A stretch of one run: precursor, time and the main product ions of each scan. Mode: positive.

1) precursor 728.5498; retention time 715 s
ProductMz	Relative
146.9887	24
184.0823	100
264.2766	4
337.2885	7
339.3034	9
523.4909	15
545.4786	10
546.4794	5
669.4702	12
670.4711	5
728.5461	10

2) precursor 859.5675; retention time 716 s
ProductMz	Relative
119.0938	8
123.1243	8
171.1246	7
184.0819	72
185.0877	9
203.1894	9
239.2488	13
269.2385	7
283.0324	50
313.2877	56
314.2898	16
599.5273	100
600.5313	42
601.5366	13

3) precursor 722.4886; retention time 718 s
ProductMz	Relative
117.0661	16
119.0830	8
131.0832	12
133.0968	12
145.0969	10
184.0683	58
201.1581	9
266.2768	18
279.2619	15
359.2474	100
360.2512	35
361.2613	12
364.2502	27
581.4722	8

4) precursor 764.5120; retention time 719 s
ProductMz	Relative
184.0719	30
239.2347	5
313.2704	6
354.2754	6
623.4946	100
624.4976	44
625.4990	9

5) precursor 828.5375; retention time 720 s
ProductMz	Relative
146.9805	44
184.0720	100
623.4945	12
624.4977	7
645.4750	67
646.4781	32
647.4823	7
769.4657	39
770.4667	20
828.5371	42

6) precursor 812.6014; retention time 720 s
ProductMz	Relative
184.0723	100
185.0751	17
186.0761	10

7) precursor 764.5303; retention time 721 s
ProductMz	Relative
184.0761	20
239.2401	6
313.2776	8
354.2828	5
623.5096	100
624.5116	46
625.5142	10

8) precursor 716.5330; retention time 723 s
ProductMz	Relative
109.1039	4
121.1041	4
123.1205	4
184.0772	57
239.2409	11
263.2411	4
306.2845	10
313.2786	8
337.2835	4
573.4987	7
575.5121	100
576.5142	40
577.5223	16
578.5300	4

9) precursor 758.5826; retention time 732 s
ProductMz	Relative
125.0026	5
184.0800	100
185.0809	15
758.5806	18

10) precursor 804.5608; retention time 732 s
ProductMz	Relative
146.9845	14
184.0772	100
599.5101	4
621.4924	16
622.4924	7
745.4836	8
746.4879	5
804.5605	10

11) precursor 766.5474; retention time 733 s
ProductMz	Relative
109.1047	5
131.0878	6
184.0771	100
185.0803	14
186.0838	5
339.2975	7
623.5124	18
624.5119	8
625.5287	50
626.5289	22
627.5347	7

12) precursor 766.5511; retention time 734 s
ProductMz	Relative
145.1036	5
184.0785	100
185.0806	18
186.0831	9
339.2966	17
623.5187	11
624.5259	4
625.5319	43
626.5363	19
627.5369	10
763.6083	4

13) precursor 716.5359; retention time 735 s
ProductMz	Relative
109.1040	7
184.0775	4
239.2437	4
263.2430	7
306.2871	6
337.2812	5
575.5150	100
576.5175	40
577.5204	10

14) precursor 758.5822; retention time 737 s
ProductMz	Relative
125.0023	15
184.0808	100
185.0803	47
186.0814	6
758.5789	26

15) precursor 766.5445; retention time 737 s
ProductMz	Relative
119.0881	6
133.1026	6
184.0764	69
185.0796	13
186.0802	6
203.1811	11
265.2545	8
330.2842	10
339.2938	54
340.2953	15
393.3046	5
625.5239	100
626.5283	52
627.5325	18

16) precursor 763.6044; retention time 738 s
ProductMz	Relative
184.0775	100
185.0801	25
186.0813	11
760.5826	6

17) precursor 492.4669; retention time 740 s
ProductMz	Relative
152.8454	7
157.1787	8
224.2349	23
234.2199	7
236.2320	100
236.2673	9
237.2363	21
252.2664	7
254.2447	18
254.3080	7
255.2502	10
256.2690	6
264.2635	24
265.2592	6

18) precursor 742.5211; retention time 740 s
ProductMz	Relative
109.0994	6
121.1003	6
184.0711	6
263.2329	6
265.2479	8
306.2735	7
313.2675	12
339.2814	6
599.4896	20
600.4935	10
601.5065	100
602.5089	45
603.5123	15
605.5353	6

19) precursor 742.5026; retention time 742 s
ProductMz	Relative
95.0813	4
184.0655	6
263.2259	5
265.2422	8
306.2653	6
313.2592	8
339.2739	5
599.4761	15
600.4781	6
601.4920	100
602.4939	40
603.4998	11

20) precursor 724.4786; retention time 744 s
ProductMz	Relative
109.0936	8
119.0791	9
133.0926	8
145.0931	9
184.0624	50
203.1666	19
266.2684	9
279.2506	16
287.2182	8
361.2514	100
362.2545	28
364.2382	26
365.2405	9
583.4691	10

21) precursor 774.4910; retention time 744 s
ProductMz	Relative
95.0806	6
131.0771	6
147.1053	7
184.0624	32
292.2812	8
305.2622	6
385.2494	100
386.2527	27
387.2549	7
390.2520	25
391.2526	6
633.4800	6
635.4964	6
637.4785	5

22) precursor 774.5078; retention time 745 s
ProductMz	Relative
119.0815	4
145.0953	7
147.1100	6
184.0665	29
292.2886	9
305.2737	5
385.2582	100
386.2602	20
387.2639	4
390.2601	19
391.2637	6
464.2917	4
633.4963	7
637.4862	6

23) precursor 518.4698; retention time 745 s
ProductMz	Relative
133.0729	5
196.2068	5
250.2430	14
251.2469	7
262.1418	7
262.2423	100
262.9954	5
263.2449	27
264.2510	7
280.2533	27
280.3075	5
281.2556	6
500.4544	7
518.4620	9

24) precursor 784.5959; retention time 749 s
ProductMz	Relative
125.0018	7
184.0794	100
185.0797	18
784.5930	21

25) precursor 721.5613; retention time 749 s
ProductMz	Relative
119.0870	6
131.0877	9
133.1027	8
135.1185	6
184.0758	100
185.0787	8
203.1821	16
266.2872	13
269.2298	6
279.2702	14
361.2779	100
362.2809	18
364.2647	37
583.5118	14

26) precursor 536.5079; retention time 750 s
ProductMz	Relative
236.2410	15
250.2552	14
252.2746	4
256.2677	6
262.2559	100
263.2585	13
264.2713	23
265.2810	5
280.2661	10
283.2836	6
518.4968	4

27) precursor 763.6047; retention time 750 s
ProductMz	Relative
184.0765	100
185.0797	20
186.0802	9
341.3086	6
625.5233	17
760.5827	4

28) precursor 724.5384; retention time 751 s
ProductMz	Relative
119.0883	7
121.1039	5
129.0577	5
184.0769	8
203.1838	13
266.2897	10
269.2310	6
279.2739	13
330.2857	5
361.2807	100
362.2833	19
363.2871	5
364.2672	24
583.5173	7

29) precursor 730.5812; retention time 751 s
ProductMz	Relative
135.1199	9
184.0777	100
185.0781	6
247.2443	6
281.2794	12
307.3039	13
337.2808	9
339.2960	52
340.2987	8
362.2838	10
363.2850	12
392.3007	8
589.5266	12
590.5278	8

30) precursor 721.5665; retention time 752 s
ProductMz	Relative
105.0721	5
119.0881	5
133.1034	6
184.0772	37
203.1845	12
266.2887	13
269.2314	6
279.2734	16
330.2860	6
361.2812	100
362.2837	14
364.2672	28
438.3043	5
583.5178	14

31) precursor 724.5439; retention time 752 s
ProductMz	Relative
105.0730	6
119.0888	7
121.1048	7
133.1049	8
184.0786	6
203.1853	14
266.2915	16
269.2335	8
279.2760	17
361.2834	100
362.2861	24
364.2704	27
365.2738	6
583.5214	9

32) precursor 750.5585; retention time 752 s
ProductMz	Relative
133.1059	9
135.1211	9
184.0784	35
203.1865	8
266.2932	8
279.2743	8
361.2818	54
362.2860	14
364.2696	17
385.2834	11
387.2990	100
388.3018	28
390.2879	12
609.5347	18

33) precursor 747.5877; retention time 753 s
ProductMz	Relative
184.0789	100
203.1855	5
266.2918	6
279.2762	7
361.2826	23
364.2697	11
385.2816	8
387.2987	45
388.3011	7
390.2856	8
602.5343	5
603.5397	13
605.5618	17
609.5380	11

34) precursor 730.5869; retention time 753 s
ProductMz	Relative
121.1034	7
131.0962	7
184.0782	100
185.0831	9
307.3051	7
337.2812	12
339.2974	51
340.3008	13
362.2888	9
363.2923	6
365.2740	8
392.3028	18
586.5405	8
589.5303	11

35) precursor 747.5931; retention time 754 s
ProductMz	Relative
184.0799	100
185.0831	6
203.1867	5
279.2769	7
361.2855	20
364.2708	11
387.3010	44
388.3038	5
390.2889	6
602.5383	4
603.5424	10
605.5643	6
606.5688	4
609.5391	8

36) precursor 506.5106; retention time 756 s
ProductMz	Relative
238.2614	14
250.2630	100
251.2658	15
264.2791	9
268.2727	16
269.2777	5
506.5153	5

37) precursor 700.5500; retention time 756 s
ProductMz	Relative
109.1053	9
155.0166	8
261.2699	7
263.2428	10
266.2940	15
279.2794	8
311.2712	9
313.2862	17
337.2871	100
338.2873	29
339.2996	19
364.2737	31
561.5399	12
563.5059	7

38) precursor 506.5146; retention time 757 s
ProductMz	Relative
238.2635	17
250.2643	100
251.2668	33
256.2757	7
264.2788	12
268.2760	17

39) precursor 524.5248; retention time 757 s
ProductMz	Relative
238.2637	10
250.2649	100
251.2675	19
264.2807	6
268.2758	15

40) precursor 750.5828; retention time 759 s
ProductMz	Relative
119.0921	10
121.1081	7
133.1090	10
184.0840	29
203.1915	13
269.2413	8
292.3163	8
361.2942	100
362.2974	26
387.3106	26
388.3145	8
390.2986	30
609.5552	10
611.5692	8

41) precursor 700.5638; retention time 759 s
ProductMz	Relative
123.1227	6
135.1255	6
266.3020	8
279.2826	13
311.2756	5
313.2915	16
314.2919	7
337.2924	100
338.2951	36
339.3081	15
364.2812	24
365.2812	7
559.5362	8
561.5530	6

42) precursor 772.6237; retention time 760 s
ProductMz	Relative
120.9730	4
164.0176	5
184.0840	100
185.0876	13
385.2928	8
387.3099	24
390.2947	6
627.5643	10
628.5709	40
629.5771	14
630.5785	6
729.5239	5
769.6287	7
772.6189	5

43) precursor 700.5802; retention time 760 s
ProductMz	Relative
123.1249	5
135.1264	5
263.2594	5
266.3054	11
279.2907	5
306.3042	5
311.2818	8
313.2965	9
337.3000	100
338.3040	17
339.3112	9
364.2905	15
365.2923	6
559.5513	7

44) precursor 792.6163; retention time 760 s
ProductMz	Relative
184.0889	100
185.0906	9
605.5946	6
651.5833	36
652.5865	24
653.5896	5

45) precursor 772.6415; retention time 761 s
ProductMz	Relative
125.0105	4
149.1431	4
184.0887	100
185.0925	13
186.0945	5
385.3017	8
387.3194	16
390.3074	7
627.5787	8
628.5853	36
629.5892	9
631.5489	4
729.5390	5

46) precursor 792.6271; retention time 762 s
ProductMz	Relative
109.1116	6
184.0914	90
185.0947	8
341.3370	8
354.3123	9
385.3098	4
651.5948	100
652.5980	50
653.5978	12

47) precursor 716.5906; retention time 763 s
ProductMz	Relative
109.1113	14
161.1488	8
184.0909	100
185.0950	16
239.2602	12
245.2524	7
265.2794	8
308.3234	7
313.3003	12
337.3039	7
575.5543	91
576.5569	37
577.5713	90
578.5778	18

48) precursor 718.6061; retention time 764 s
ProductMz	Relative
109.1134	7
123.1254	5
184.0915	100
239.2627	6
263.2594	5
265.2745	7
308.3220	10
313.3065	7
339.3210	9
575.5564	42
576.5565	10
577.5715	50
578.5782	19
579.5754	6

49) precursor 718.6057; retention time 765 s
ProductMz	Relative
109.1127	7
184.0922	100
185.0936	8
239.2585	10
263.2671	6
306.3119	6
308.3327	7
339.3297	7
454.3335	9
575.5590	33
576.5583	15
577.5720	73
578.5790	21
579.5684	8

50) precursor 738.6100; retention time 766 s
ProductMz	Relative
137.1458	13
159.1351	13
184.0910	56
203.1986	31
313.2999	24
339.3257	15
361.3116	48
362.3148	18
378.3192	15
389.3413	15
597.5740	14
599.5660	20
601.5754	100
601.6588	14

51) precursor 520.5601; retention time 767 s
ProductMz	Relative
135.1477	10
139.1259	7
165.1796	7
250.2858	8
252.2945	18
262.2883	8
264.2958	100
265.2981	13
266.2983	7
270.1959	8
282.3052	28
283.3097	15
363.3260	10
475.3778	7

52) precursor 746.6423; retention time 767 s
ProductMz	Relative
161.1499	6
184.0925	100
185.0962	9
269.2502	7
359.2950	35
361.3106	22
387.3288	7
390.3134	9
392.3325	13
602.5840	11
603.5901	11
605.6063	9
609.5839	10
746.6384	6

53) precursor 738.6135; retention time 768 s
ProductMz	Relative
95.0956	16
109.1122	16
119.0983	19
121.1133	13
123.1290	14
184.0927	34
293.3134	18
294.3203	13
361.3105	100
362.3156	42
378.3165	34
597.5828	12
599.5654	20
601.5788	50

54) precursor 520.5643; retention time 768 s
ProductMz	Relative
252.2959	14
264.2975	100
265.3016	21
282.3090	18

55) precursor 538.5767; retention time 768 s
ProductMz	Relative
252.2969	11
264.2990	100
265.3017	17
282.3107	16

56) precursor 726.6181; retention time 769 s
ProductMz	Relative
95.0944	15
109.1112	15
135.1320	15
149.1454	16
279.2986	15
337.3103	100
338.3145	35
339.3260	31
361.3133	55
362.3171	13
363.3260	15
364.3021	28
585.5823	24
589.5765	19

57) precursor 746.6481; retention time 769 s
ProductMz	Relative
121.1174	10
133.1147	10
184.0936	100
185.0988	15
307.3351	17
359.2976	49
361.3141	34
387.3290	9
390.3192	11
392.3362	17
602.5862	16
603.5980	15
605.6119	26
609.5872	10

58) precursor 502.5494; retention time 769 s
ProductMz	Relative
133.1019	10
161.1485	8
185.0954	6
221.2163	8
257.2951	7
264.2974	100
264.7135	8
265.3000	42
273.2025	8
317.2428	7
362.3139	7
464.3505	7
470.4144	7
499.4348	9

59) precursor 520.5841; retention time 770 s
ProductMz	Relative
252.3041	13
264.3065	100
265.3095	20
282.3185	13

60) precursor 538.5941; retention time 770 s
ProductMz	Relative
252.3050	25
264.3090	100
265.3102	40
282.3198	33
283.3232	5
520.5808	5

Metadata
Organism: Homo sapiens
Mass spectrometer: maXis
Material: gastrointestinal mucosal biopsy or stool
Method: organic extract, maXis
Project: Human dataset
Tags: Human, Gastrointestinal tract
